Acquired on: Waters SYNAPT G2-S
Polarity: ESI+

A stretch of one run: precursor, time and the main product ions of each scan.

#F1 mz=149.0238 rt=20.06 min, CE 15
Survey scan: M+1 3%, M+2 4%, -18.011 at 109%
strong (>30%): 76.0569 76.8828 78.9791 86.1046 92.0187 95.0683 118.8432 123.1452 149.0245
medium (5-30%): 107.9965 110.8700 126.9614 130.1394 143.0726

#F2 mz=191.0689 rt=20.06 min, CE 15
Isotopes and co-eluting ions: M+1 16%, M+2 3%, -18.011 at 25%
strong (>30%): 62.9902 78.9850 93.0018 98.9888 101.9603 103.0200 119.0129 133.0286 135.0083 135.0326 138.0997 144.0047 149.0257 156.1430

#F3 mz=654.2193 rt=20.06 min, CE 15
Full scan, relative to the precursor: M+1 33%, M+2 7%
strong (>30%): 159.0437 177.0532 435.7963
medium (5-30%): 107.0848 123.1173 135.0088 160.0472 176.1257 177.0492 251.8080 284.8123 404.8649 483.9220 534.4953

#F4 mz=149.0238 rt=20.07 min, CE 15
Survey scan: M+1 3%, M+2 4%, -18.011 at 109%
strong (>30%): 73.5964 106.0846 149.0262

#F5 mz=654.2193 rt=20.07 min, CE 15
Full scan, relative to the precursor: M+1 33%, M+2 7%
strong (>30%): 135.0078 159.0433 160.0412 160.0460 177.0398 177.0523 177.0567 195.0662 263.1007 309.2717 585.9163 636.5172 640.6638
medium (5-30%): 166.9403

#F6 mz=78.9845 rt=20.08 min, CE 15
strong (>30%): 57.7617 59.0589 60.0762 63.5673 63.8770 66.4541 68.7106 69.1151 69.4819 70.5714 71.1396 73.8872 75.1581 76.5086

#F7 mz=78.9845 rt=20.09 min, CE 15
strong (>30%): 55.8923 70.3826

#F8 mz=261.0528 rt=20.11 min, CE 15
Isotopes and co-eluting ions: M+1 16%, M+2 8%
strong (>30%): 62.0302 68.0240 78.0429 104.9445 134.8517 138.9473 139.9492 143.1902 159.8569 166.1605 185.9220 198.2276 227.8649 230.0966

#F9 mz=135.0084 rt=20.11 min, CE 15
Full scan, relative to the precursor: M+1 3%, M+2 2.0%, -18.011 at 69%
strong (>30%): 62.9833 96.0682 103.8858 135.0063
medium (5-30%): 89.9854

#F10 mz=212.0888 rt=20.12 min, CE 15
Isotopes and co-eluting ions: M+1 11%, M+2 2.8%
strong (>30%): 78.9832 122.9555 140.9648 141.0311 147.0764 164.9848
medium (5-30%): 96.0809 125.0942 131.0131 144.0192 148.0838 159.0444

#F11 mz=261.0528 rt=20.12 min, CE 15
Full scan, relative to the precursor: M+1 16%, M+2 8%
strong (>30%): 98.9270 102.9811 122.9551 126.0899 138.9487 146.9914 148.9697 162.9852 164.9616 171.0521 174.9852 185.0083 190.9773 221.7590

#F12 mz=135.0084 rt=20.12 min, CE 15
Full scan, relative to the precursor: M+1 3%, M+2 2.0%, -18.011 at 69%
strong (>30%): 107.0163
medium (5-30%): 55.8880 135.0085

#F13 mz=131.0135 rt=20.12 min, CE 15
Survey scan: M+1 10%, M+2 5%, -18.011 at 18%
strong (>30%): 51.2175 74.4466 83.0257

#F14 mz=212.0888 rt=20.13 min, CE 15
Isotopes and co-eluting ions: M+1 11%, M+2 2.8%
strong (>30%): 78.9862 94.9809 97.0756 109.1011 113.1053 116.9984 122.9548 133.0514 140.9643 158.0620
medium (5-30%): 124.0828 173.0898 212.0891

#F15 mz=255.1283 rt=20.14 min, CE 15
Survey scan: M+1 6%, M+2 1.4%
strong (>30%): 57.0566 65.9619 67.8957 82.0823 112.8801 120.1094 120.1357 138.9495 156.9585 190.2094 205.0671 216.1341 234.1457 245.0409

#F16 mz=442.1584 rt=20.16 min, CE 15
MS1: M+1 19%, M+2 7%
strong (>30%): 88.9412 159.0445
medium (5-30%): 80.9712 83.8852 105.1413 117.8542 203.9335 226.2111 290.2243 326.1335 326.2319 365.0898 402.8586 424.7873

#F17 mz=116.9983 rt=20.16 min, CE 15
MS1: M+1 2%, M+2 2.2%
strong (>30%): 67.5184 70.6663 109.0758
medium (5-30%): 65.3720 70.0939

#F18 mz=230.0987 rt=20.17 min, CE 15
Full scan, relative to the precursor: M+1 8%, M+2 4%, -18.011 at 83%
strong (>30%): 120.0136 159.0417 166.2106
medium (5-30%): 103.0225 113.0219 113.1055 115.0172 116.9981 135.0072 140.9630 141.9625 145.1032 152.9985 160.0479

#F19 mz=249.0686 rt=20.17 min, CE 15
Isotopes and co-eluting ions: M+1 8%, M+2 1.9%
strong (>30%): 106.9598 110.0816 122.9526 132.9909 138.9502 161.0282 188.1369

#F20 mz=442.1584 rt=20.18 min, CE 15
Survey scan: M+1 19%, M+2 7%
strong (>30%): 135.0068 159.0436 160.0464
medium (5-30%): 113.0028 116.9993 118.0588 131.0170 177.0493 177.0537 256.9535 309.1334 310.1065 311.2834 391.0397

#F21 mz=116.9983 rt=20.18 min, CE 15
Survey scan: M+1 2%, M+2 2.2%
strong (>30%): 100.1877 100.6320 110.8069

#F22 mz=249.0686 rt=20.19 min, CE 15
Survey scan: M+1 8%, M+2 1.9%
strong (>30%): 54.9882
medium (5-30%): 106.9596 155.0234 164.1381 179.0023
weak (<5%): 138.9499 156.9572 249.0676

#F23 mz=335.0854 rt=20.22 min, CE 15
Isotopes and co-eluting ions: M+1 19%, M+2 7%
strong (>30%): 138.9485 219.0080 261.0521
medium (5-30%): 78.9845 122.9543 156.9576 159.0448 162.9835 164.9629 190.9745 194.9725 200.9991 202.9761 220.9861

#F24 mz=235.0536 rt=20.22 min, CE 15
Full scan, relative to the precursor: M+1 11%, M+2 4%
strong (>30%): 138.9469 202.9771
medium (5-30%): 139.1844 139.9502 151.0417 159.0403 164.9624 194.9711 200.9945 211.0568

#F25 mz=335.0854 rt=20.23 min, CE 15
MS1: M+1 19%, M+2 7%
strong (>30%): 138.9486 219.0072 261.0517
medium (5-30%): 122.9545 123.9540 140.9659 156.9594 159.0432 162.9845 164.9632 176.9642 190.9754 200.9976 262.0538

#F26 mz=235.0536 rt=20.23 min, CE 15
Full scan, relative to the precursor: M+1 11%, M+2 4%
strong (>30%): 82.0624 116.0108 123.0881 138.9491 156.9576 235.0523
medium (5-30%): 106.9945 134.0687 139.9492 157.9579 163.9800 164.0779 169.0364 225.2586

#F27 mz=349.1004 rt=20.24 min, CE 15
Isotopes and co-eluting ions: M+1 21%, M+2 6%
strong (>30%): 122.9543 138.9488 139.9481 140.9452 140.9638 156.9582 164.9623 181.9998 190.0008 190.9767 201.9976 202.9942 219.0084 261.0516

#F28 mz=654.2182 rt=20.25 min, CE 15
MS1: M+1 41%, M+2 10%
strong (>30%): 159.0440 392.9912 593.5356
medium (5-30%): 177.0536 215.7785 271.9552 371.8829 414.7091 469.4746 588.5412 594.9689 616.2731 629.0719 630.0439

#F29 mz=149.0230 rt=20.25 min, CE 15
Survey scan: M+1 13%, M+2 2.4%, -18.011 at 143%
strong (>30%): 62.9903 63.9683 81.0454 95.8988 124.0226

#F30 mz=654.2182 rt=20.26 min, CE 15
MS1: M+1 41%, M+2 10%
strong (>30%): 159.0438
medium (5-30%): 74.0604 134.0142 160.0487 177.0541 178.0591 262.0562 292.7053 409.2544 435.5158 522.4397 553.3204 555.4164 596.8177
